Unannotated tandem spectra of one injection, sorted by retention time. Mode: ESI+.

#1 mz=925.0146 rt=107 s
strong (>30%): 922.0092 923.0125
weak (<5%): 789.9876 925.0146

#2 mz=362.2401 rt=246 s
strong (>30%): 362.2408

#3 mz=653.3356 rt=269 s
strong (>30%): 653.3358

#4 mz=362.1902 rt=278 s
strong (>30%): 362.1895
medium (5-30%): 359.6862

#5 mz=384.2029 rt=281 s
strong (>30%): 384.2030
medium (5-30%): 382.1870

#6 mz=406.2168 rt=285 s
strong (>30%): 406.2162
medium (5-30%): 405.2449

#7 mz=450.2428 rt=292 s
strong (>30%): 450.2429
medium (5-30%): 447.7372 448.2271 448.7335

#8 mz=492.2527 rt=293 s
strong (>30%): 492.2541
medium (5-30%): 489.7407

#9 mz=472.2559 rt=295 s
strong (>30%): 472.2550
medium (5-30%): 470.2413
weak (<5%): 469.2487 469.7471 470.7416

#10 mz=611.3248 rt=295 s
strong (>30%): 611.3260
medium (5-30%): 393.2058 608.3186 608.8203 609.3159

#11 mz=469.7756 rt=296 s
strong (>30%): 469.2441 469.7498 470.2374

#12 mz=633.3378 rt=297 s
strong (>30%): 633.3394
medium (5-30%): 630.3290 630.8280 631.3275
weak (<5%): 631.8335

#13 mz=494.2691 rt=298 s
strong (>30%): 494.2687
medium (5-30%): 491.2599 492.2539
weak (<5%): 166.0872 177.1112 492.7520

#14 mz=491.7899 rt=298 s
strong (>30%): 133.0865 166.0888 177.1121 221.1323 284.1332 469.2505

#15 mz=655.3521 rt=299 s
strong (>30%): 655.3503
medium (5-30%): 652.3422 652.8439 653.3385
weak (<5%): 630.3352 653.8390

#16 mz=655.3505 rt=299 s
strong (>30%): 655.3486
medium (5-30%): 349.1789 652.3430 652.8414 653.3459

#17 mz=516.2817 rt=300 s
strong (>30%): 516.2816
medium (5-30%): 514.2654
weak (<5%): 144.0768 166.0918 177.1098 513.2745 513.7691 514.7708

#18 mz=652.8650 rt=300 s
strong (>30%): 133.0865 349.1824

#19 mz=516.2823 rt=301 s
strong (>30%): 516.2807
medium (5-30%): 513.2731 513.7703 514.2632 514.7679

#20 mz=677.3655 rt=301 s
strong (>30%): 677.3631
medium (5-30%): 674.3580 674.8546 675.3550
weak (<5%): 133.0863 305.1520 675.8453

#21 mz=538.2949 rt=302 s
strong (>30%): 538.2954
medium (5-30%): 536.2792
weak (<5%): 133.0864 177.1131 535.2899 535.7844 536.7884

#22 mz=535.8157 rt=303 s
strong (>30%): 133.0870 144.0777 233.0678

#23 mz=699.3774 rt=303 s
strong (>30%): 699.3766
medium (5-30%): 393.2106 696.3663 696.8685 697.3615
weak (<5%): 697.8633

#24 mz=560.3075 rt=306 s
strong (>30%): 560.3072
weak (<5%): 133.0875 178.1160 557.8063 558.3004 558.7964

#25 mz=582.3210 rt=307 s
strong (>30%): 582.3204
medium (5-30%): 580.3122
weak (<5%): 144.0783 579.3144 580.8135

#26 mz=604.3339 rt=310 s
strong (>30%): 604.3354
medium (5-30%): 602.3205
weak (<5%): 601.3203 601.8291

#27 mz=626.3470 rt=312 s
strong (>30%): 626.3492
medium (5-30%): 177.1085 623.3373 623.8391 624.3342

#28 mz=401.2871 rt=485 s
strong (>30%): 296.2944 401.2871
medium (5-30%): 297.2956
weak (<5%): 283.2616 298.3017

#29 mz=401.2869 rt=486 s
strong (>30%): 283.2626
medium (5-30%): 284.2653 296.2941 401.2862
weak (<5%): 285.2689 297.2975

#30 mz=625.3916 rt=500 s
strong (>30%): 625.3919
weak (<5%): 622.9141

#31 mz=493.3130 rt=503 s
strong (>30%): 493.3112
weak (<5%): 195.1245

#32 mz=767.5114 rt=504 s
strong (>30%): 767.5108
weak (<5%): 765.4137

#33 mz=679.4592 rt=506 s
strong (>30%): 679.4585
weak (<5%): 133.0853

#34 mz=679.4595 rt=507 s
strong (>30%): 679.4597
weak (<5%): 677.3649

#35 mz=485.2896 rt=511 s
strong (>30%): 485.2889
medium (5-30%): 287.1463 407.2059 482.7730

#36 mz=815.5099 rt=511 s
strong (>30%): 815.5134

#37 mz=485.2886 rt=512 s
strong (>30%): 485.2879
medium (5-30%): 482.2777
weak (<5%): 133.0873 144.0767 313.2735 419.1797 482.7838 483.2825

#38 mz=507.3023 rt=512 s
strong (>30%): 507.3017
medium (5-30%): 504.3559 505.3138 505.3527
weak (<5%): 155.0651 177.1100 247.2099 301.1643 407.2003 504.7914

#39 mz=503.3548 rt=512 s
strong (>30%): 503.3541
weak (<5%): 247.2045 407.2011 451.2298

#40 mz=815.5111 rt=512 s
strong (>30%): 815.5118

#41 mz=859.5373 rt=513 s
strong (>30%): 859.5369

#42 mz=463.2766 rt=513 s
strong (>30%): 463.2768
medium (5-30%): 199.0936 215.0869 243.1204 331.1734 460.3353 460.7637 461.2849 461.3341
weak (<5%): 171.0625 271.1518 287.1501 375.1991 435.2155 460.2667

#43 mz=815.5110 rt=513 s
strong (>30%): 815.5116
weak (<5%): 815.8762

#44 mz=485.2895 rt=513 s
strong (>30%): 485.2902
medium (5-30%): 133.0850 313.2729 401.1671 419.1734 451.2312 482.2858 482.7883

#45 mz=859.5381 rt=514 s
strong (>30%): 859.5376
weak (<5%): 133.0845 177.1129 291.2290 855.5906

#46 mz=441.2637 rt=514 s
strong (>30%): 441.2620
medium (5-30%): 121.0660 247.2037 331.1736 438.2624

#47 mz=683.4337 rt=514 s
strong (>30%): 683.4324
weak (<5%): 133.0835

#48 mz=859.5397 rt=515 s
strong (>30%): 859.5394
weak (<5%): 133.0858 177.1117 437.1930 443.2047 857.4007

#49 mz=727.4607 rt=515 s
strong (>30%): 727.4608

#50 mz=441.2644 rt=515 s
strong (>30%): 441.2634
medium (5-30%): 142.9396 243.1194 271.1493 331.1737 419.2212 438.7549

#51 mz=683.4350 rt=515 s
strong (>30%): 683.4344
weak (<5%): 597.3269

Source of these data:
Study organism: Homo sapiens
Mass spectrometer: maXis
Preparation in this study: Dust extracts analysed by reversed-phase LC on a Bruker maXis QTOF, positive mode data-dependent MS/MS, m/z 50-2000, 16 min gradient.
Material: child mattress dust
Health: no asthma
Data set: Mattress Dust
